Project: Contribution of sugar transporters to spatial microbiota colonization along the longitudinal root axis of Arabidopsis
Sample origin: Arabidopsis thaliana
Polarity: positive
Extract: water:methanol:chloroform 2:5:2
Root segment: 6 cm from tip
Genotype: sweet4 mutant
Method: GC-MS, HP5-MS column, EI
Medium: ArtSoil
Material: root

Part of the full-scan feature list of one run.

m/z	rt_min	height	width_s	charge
111.0	20.58	2.5e3	2	-
315.1	20.58	2.3e3	1	-
81.0	20.58	2.1e3	2	-
272.1	20.58	1.5e3	2	-
305.1	20.58	1.5e3	2	-
155.0	20.58	1.5e3	3	-
161.0	20.58	1.4e3	2	-
331.1	20.58	3.2e3	2	-
319.1	20.58	3.2e3	2	-
116.0	20.58	2.3e3	2	-
117.0	20.58	6.3e3	3	-
206.1	20.58	1.7e3	3	-
332.1	20.58	1.5e3	2	-
205.1	20.66	4.7e3	2	-
206.1	20.66	2.1e3	2	-
219.0	20.67	2.6e3	3	-
333.1	20.67	1.8e3	2	-
494.2	20.67	1.6e3	1	1
245.0	20.67	1.4e3	2	-
361.2	20.67	1.3e4	2	1
361.1	20.71	6.0e3	2	-
132.0	20.71	5.0e3	2	-
271.0	20.71	1.5e3	3	-
117.0	20.72	8.4e3	2	1
425.4	20.72	5.7e3	2	1
145.0	20.72	4.2e3	2	-
201.0	20.72	1.7e3	2	-
440.3	20.72	1.6e3	2	1
401.0	20.74	3.2e3	2	1
279.0	20.74	2.1e3	2	-
327.9	20.74	1.6e3	2	-
371.1	20.74	1.5e3	2	1
398.9	20.74	1.5e3	2	1
430.1	20.74	1.1e4	2	-
295.1	20.74	9.6e3	2	1
341.0	20.74	8.7e3	2	1
503.1	20.74	8.4e3	2	-
431.1	20.74	7.2e3	2	1
369.1	20.74	5.0e3	2	1
267.0	20.74	4.8e3	2	1
327.0	20.74	4.0e3	3	-
505.1	20.74	3.1e3	2	1
324.9	20.74	2.2e3	2	-
339.0	20.74	1.5e3	2	-
504.2	20.74	4.7e3	2	-
415.0	20.74	3.5e3	2	1
265.0	20.74	3.2e3	2	-
361.1	20.85	4.0e3	3	-
362.1	20.86	1.7e3	2	-
315.0	20.93	2.0e3	2	1
169.0	20.93	3.7e3	2	1
271.1	20.93	2.3e3	2	-
196.0	20.93	2.1e3	2	-
243.0	20.93	2.3e3	2	1
361.1	20.94	9.0e3	2	1
451.0	20.99	1.6e3	2	-
225.0	21.00	2.0e3	2	1
361.2	21.00	8.4e3	2	1
312.1	21.00	3.6e3	1	-
169.0	21.00	2.8e3	2	-
271.1	21.01	3.0e3	2	1
243.0	21.01	2.1e3	2	-
297.1	21.01	1.6e3	2	1
197.0	21.05	1.7e3	2	-
315.0	21.05	1.5e3	2	1
299.0	21.05	2.1e3	2	1
295.0	21.11	1.5e3	2	-
132.0	21.11	3.4e3	2	-
139.0	21.11	3.3e3	2	-
84.1	21.11	3.2e3	2	-
125.1	21.11	2.1e3	3	-
138.0	21.11	1.5e3	2	-
201.1	21.12	1.2e4	2	1
117.0	21.12	6.8e3	2	-
97.0	21.12	6.6e3	2	-
111.1	21.12	6.5e3	2	-
213.1	21.12	5.8e3	2	1
145.1	21.12	4.9e3	2	-
85.1	21.12	4.8e3	2	-
95.1	21.12	4.7e3	2	-
98.0	21.12	4.0e3	2	-
113.0	21.12	3.8e3	2	-
156.0	21.12	3.5e3	2	-
143.0	21.12	3.4e3	2	-
246.1	21.12	3.2e3	1	-
159.0	21.12	3.2e3	2	-
157.1	21.12	3.0e3	2	-
112.0	21.12	2.9e3	2	-
82.1	21.12	2.9e3	2	-
229.1	21.12	2.6e3	2	-
325.2	21.12	2.6e3	1	1
215.1	21.12	2.4e3	2	-
172.0	21.12	2.3e3	2	-
170.1	21.12	2.1e3	1	-
173.0	21.12	1.9e3	2	-
266.1	21.12	1.8e3	2	-
497.4	21.12	1.7e3	2	1
171.0	21.12	1.6e3	2	-
230.1	21.12	1.4e3	2	-
341.2	21.12	8.1e3	2	1
83.1	21.12	6.6e3	2	-
357.3	21.12	6.1e3	1	1
247.1	21.12	5.9e3	1	1
70.0	21.12	3.1e3	2	-
109.1	21.12	3.0e3	2	-
123.1	21.12	2.3e3	2	-
231.1	21.12	2.2e3	2	-
185.1	21.12	2.0e3	1	-
154.0	21.12	1.9e3	2	-
288.1	21.12	1.6e3	1	-
128.0	21.19	1.5e3	4	-
159.0	21.19	6.6e3	2	1
81.0	21.19	3.8e3	3	-
201.1	21.19	1.3e4	3	-
111.1	21.19	9.5e3	3	-
71.1	21.19	7.8e3	3	-
83.1	21.19	7.1e3	3	-
213.1	21.19	6.7e3	2	1
85.1	21.19	6.6e3	3	-
247.1	21.19	6.2e3	3	1
145.0	21.19	6.0e3	2	-
98.0	21.19	5.4e3	3	-
70.1	21.19	5.0e3	3	-
113.1	21.19	4.6e3	3	-
169.1	21.19	4.4e3	3	-
246.1	21.19	4.3e3	2	-
231.1	21.19	4.3e3	2	-
229.1	21.19	4.0e3	3	-
109.1	21.19	3.9e3	3	-
172.0	21.19	3.5e3	2	-
84.0	21.19	3.4e3	3	-
99.0	21.19	3.3e3	4	-
228.1	21.19	3.3e3	2	-
123.0	21.19	3.2e3	3	-
173.0	21.19	3.1e3	3	-
171.0	21.19	3.0e3	2	-
215.1	21.19	2.9e3	3	-
266.1	21.19	2.7e3	3	-
497.4	21.19	2.5e3	3	1
137.1	21.19	2.4e3	3	-
138.0	21.19	2.0e3	3	-
230.1	21.19	2.0e3	3	-
341.2	21.20	1.2e4	3	1
117.0	21.20	9.2e3	3	-
129.0	21.20	8.8e3	3	-
357.3	21.20	8.6e3	3	1
97.1	21.20	8.0e3	3	-
95.1	21.20	5.1e3	3	-
143.0	21.20	5.0e3	3	1
139.1	21.20	4.4e3	3	-
82.1	21.20	3.2e3	3	-
170.1	21.20	2.6e3	3	-
72.0	21.20	2.0e3	5	-
93.0	21.20	1.6e3	5	-
68.0	21.20	1.5e3	3	-
157.0	21.20	3.4e3	3	-
325.2	21.20	3.2e3	3	1
154.1	21.20	2.3e3	3	-
356.1	21.20	2.0e3	3	-
202.1	21.20	2.6e3	3	-
125.1	21.21	2.0e3	4	-
155.0	21.21	1.8e3	5	-
118.0	21.21	1.7e3	4	-
112.1	21.21	4.4e3	3	-
141.0	21.21	1.5e3	4	-
121.0	21.21	1.5e3	4	-
185.1	21.21	7.7e3	2	1
132.0	21.21	5.3e3	3	-
156.0	21.21	4.0e3	3	-
414.3	21.21	2.6e3	2	-
110.0	21.21	1.7e3	4	-
324.2	21.22	3.7e3	2	-
395.4	21.22	2.7e3	2	1
297.1	21.22	1.5e3	3	-
332.1	21.33	3.1e3	2	-
291.1	21.39	1.8e3	2	-
232.0	21.39	1.7e3	7	-
233.1	21.40	7.2e3	2	1
219.1	21.40	6.4e3	2	-
189.0	21.40	6.2e3	2	-
173.0	21.40	4.2e3	2	-
229.1	21.40	3.5e3	2	-
93.0	21.40	2.6e3	2	-
320.1	21.40	2.4e3	2	-
190.0	21.40	2.1e3	2	-
215.0	21.40	1.7e3	2	-
183.0	21.40	1.4e3	2	-
218.1	21.40	1.2e4	2	-
129.0	21.40	1.2e4	2	-
179.1	21.40	1.2e4	2	1
331.1	21.40	8.4e3	2	-
119.0	21.40	8.0e3	2	1
137.0	21.40	6.8e3	2	-
361.2	21.40	6.2e3	2	1
159.0	21.40	4.8e3	2	1
105.0	21.40	4.7e3	3	-
169.0	21.40	4.5e3	2	-
220.1	21.40	4.1e3	2	-
263.1	21.40	4.0e3	2	1
91.0	21.40	4.0e3	2	-
231.1	21.40	3.6e3	2	-
332.1	21.40	3.6e3	2	-
203.1	21.40	3.3e3	2	-
139.0	21.40	3.3e3	2	-
157.0	21.40	3.2e3	2	-
143.0	21.40	2.8e3	3	-
271.1	21.40	2.8e3	2	1
257.1	21.40	2.4e3	3	-
151.0	21.40	2.1e3	2	-
155.0	21.40	2.1e3	3	-
136.0	21.40	1.8e3	5	-
287.0	21.40	1.6e3	1	-
306.1	21.40	1.5e3	2	-
107.0	21.40	1.4e3	3	-
319.1	21.40	6.1e3	2	-
305.1	21.40	3.9e3	2	-
243.1	21.40	3.8e3	2	-
357.1	21.40	3.5e3	2	1
333.1	21.40	3.3e3	2	1
259.1	21.40	2.8e3	2	1
138.0	21.40	2.6e3	2	-
101.0	21.40	2.6e3	4	-
89.0	21.40	2.5e3	3	-
245.0	21.40	2.0e3	2	-
116.0	21.40	1.8e3	3	-
102.0	21.40	1.7e3	2	-
313.0	21.40	1.7e3	2	-
130.0	21.41	2.7e3	3	-
230.0	21.41	1.6e3	3	-
317.1	21.41	1.4e3	2	-
296.1	21.46	3.8e3	2	-
297.1	21.46	2.9e3	2	1
325.0	21.46	2.5e3	2	-
279.0	21.46	1.8e3	2	-
295.1	21.47	1.0e4	2	-
341.0	21.47	9.6e3	2	1
503.1	21.47	8.3e3	2	1
267.0	21.47	6.0e3	3	-
369.1	21.47	5.2e3	2	-
268.0	21.47	2.1e3	2	-
403.0	21.47	1.9e3	2	-
145.0	21.47	1.9e3	3	-
416.0	21.47	1.8e3	2	-
460.9	21.47	1.6e3	2	1
339.0	21.47	1.6e3	2	-
371.1	21.47	1.5e3	2	1
401.0	21.47	3.6e3	2	1
415.0	21.47	3.6e3	2	-
505.1	21.47	3.1e3	2	1
343.0	21.47	3.0e3	3	1
370.1	21.47	2.2e3	2	-
206.0	21.47	1.8e3	4	-
399.0	21.47	1.4e3	2	-
173.0	21.60	1.9e3	2	-
139.0	21.60	1.8e3	2	-
297.1	21.61	6.2e3	2	1
130.0	21.61	2.4e3	3	-
145.0	21.61	2.4e3	2	-
175.0	21.61	1.9e3	5	-
106.0	21.61	1.6e3	4	-
239.1	21.61	7.6e3	2	1
357.1	21.61	6.9e3	2	1
137.0	21.61	5.4e3	2	-
219.1	21.61	5.1e3	2	-
361.1	21.61	4.7e3	3	1
159.0	21.61	3.5e3	2	1
243.1	21.61	3.0e3	3	-
93.0	21.61	2.5e3	2	-
220.1	21.61	2.2e3	2	-
271.0	21.61	2.2e3	3	-
104.0	21.61	1.9e3	4	-
333.1	21.61	1.8e3	3	-
190.0	21.61	1.7e3	3	-
259.0	21.61	1.7e3	2	-
107.0	21.61	1.6e3	4	-
306.1	21.61	1.6e3	3	-
183.0	21.61	1.5e3	3	-
218.1	21.61	1.1e4	3	-
129.0	21.61	9.7e3	3	-
189.0	21.61	5.1e3	2	-
319.1	21.61	4.6e3	2	1
169.0	21.61	3.3e3	3	-
203.1	21.61	3.2e3	2	-
257.1	21.61	3.0e3	2	-
233.0	21.61	2.6e3	3	-
157.0	21.61	2.6e3	4	-
143.0	21.61	2.5e3	3	-
332.1	21.61	2.3e3	4	-
229.1	21.61	1.9e3	3	-
138.0	21.61	1.7e3	3	-
245.0	21.61	1.5e3	3	-
197.0	21.62	3.8e3	2	1
231.1	21.62	2.8e3	3	-
259.1	21.62	2.1e3	2	-
305.1	21.62	4.0e3	3	-
291.0	21.62	1.6e3	3	-
318.1	21.63	3.8e3	2	-
433.2	21.63	2.7e3	2	-
230.0	21.63	2.1e3	2	-
289.0	21.63	2.5e3	2	1
297.1	21.68	2.6e3	2	1
297.1	21.79	1.6e3	3	-
201.0	21.94	1.4e3	2	-
117.0	21.94	6.5e3	4	-
235.1	21.94	3.7e3	2	-
294.1	21.94	3.6e3	2	-
130.0	21.94	3.2e3	3	-
89.0	21.94	2.9e3	4	-
116.0	21.94	2.2e3	4	-
331.1	21.95	7.2e3	2	1
309.1	21.95	7.1e3	1	1
229.1	21.95	5.0e3	2	-
232.1	21.95	5.0e3	2	-
189.0	21.95	4.9e3	2	-
157.0	21.95	4.1e3	2	-
305.1	21.95	3.9e3	1	-
155.0	21.95	3.2e3	2	-
236.1	21.95	3.1e3	2	-
101.0	21.95	2.7e3	5	-
161.0	21.95	2.4e3	4	-
156.0	21.95	2.3e3	5	-
237.1	21.95	1.8e3	2	-
251.0	21.95	1.8e3	2	-
291.1	21.95	1.7e3	2	-
181.0	21.95	1.6e3	2	-
118.0	21.95	1.5e3	5	-
289.1	21.95	1.4e3	1	1
215.0	21.95	1.4e3	2	-
450.2	21.95	1.1e4	2	1
319.1	21.95	6.0e3	2	1
231.1	21.95	5.0e3	2	-
192.0	21.95	4.6e3	5	-
293.1	21.95	3.8e3	2	-
203.0	21.95	3.6e3	2	-
143.0	21.95	3.3e3	3	-
241.0	21.95	2.6e3	2	-
257.0	21.95	2.4e3	2	-
233.0	21.95	2.2e3	2	-
252.0	21.95	1.9e3	2	-
259.0	21.95	1.7e3	2	-
227.0	21.95	1.6e3	2	-
345.1	21.95	1.6e3	1	-
183.0	21.95	1.6e3	3	-
234.0	21.95	1.5e3	2	-
187.0	21.95	1.5e3	2	-
162.0	21.95	1.5e3	2	-
247.0	21.95	1.7e3	2	-
305.1	21.99	4.1e3	2	-
318.1	21.99	4.0e3	2	-
230.1	21.99	3.4e3	2	-
433.2	21.99	2.7e3	2	-
293.1	21.99	2.2e3	2	-
306.1	21.99	1.7e3	2	-
434.1	21.99	1.4e3	2	-
113.1	22.00	1.7e3	2	-
243.1	22.14	2.8e3	3	-
450.2	22.14	2.8e3	2	-
354.2	22.15	8.1e3	2	-
361.1	22.15	5.7e3	2	1
265.0	22.15	3.6e3	4	-
324.9	22.15	2.7e3	3	-
271.0	22.15	2.6e3	2	1
339.0	22.15	2.5e3	2	1
206.0	22.15	2.2e3	5	-
145.0	22.15	1.8e3	3	-
265.9	22.15	1.6e3	3	-
451.2	22.15	1.4e3	2	1
156.9	22.15	1.4e3	12	-
341.0	22.15	1.0e4	3	1
267.0	22.15	6.4e3	9	-
296.1	22.15	3.8e3	2	-
505.1	22.15	2.9e3	2	1
268.0	22.15	2.3e3	3	-
235.0	22.15	2.2e3	2	-
399.0	22.15	1.4e3	2	1
295.1	22.15	1.1e4	2	-
503.1	22.15	7.7e3	2	1
431.1	22.15	7.3e3	2	1
369.1	22.15	6.1e3	2	1
415.0	22.15	3.7e3	2	1
401.0	22.15	3.5e3	2	1
297.0	22.16	2.7e3	6	-
279.0	22.16	2.3e3	2	-
87.0	22.17	1.5e3	19	-
559.2	22.18	1.7e3	2	1
169.0	22.19	3.7e3	2	-
315.0	22.19	3.5e3	2	1
230.0	22.19	2.0e3	2	-
174.1	22.30	1.7e3	1	-
467.4	22.32	1.8e3	2	1
315.1	22.39	2.3e3	2	-
316.1	22.41	1.7e3	2	-
378.2	22.43	1.9e3	2	1
361.1	22.43	1.4e3	4	-
455.4	22.53	1.7e3	2	1
297.0	22.54	1.4e3	3	-
165.0	22.64	2.6e3	86	-
119.0	22.67	6.6e3	3	-
134.0	22.68	4.2e3	2	-
220.1	22.68	1.5e3	2	-
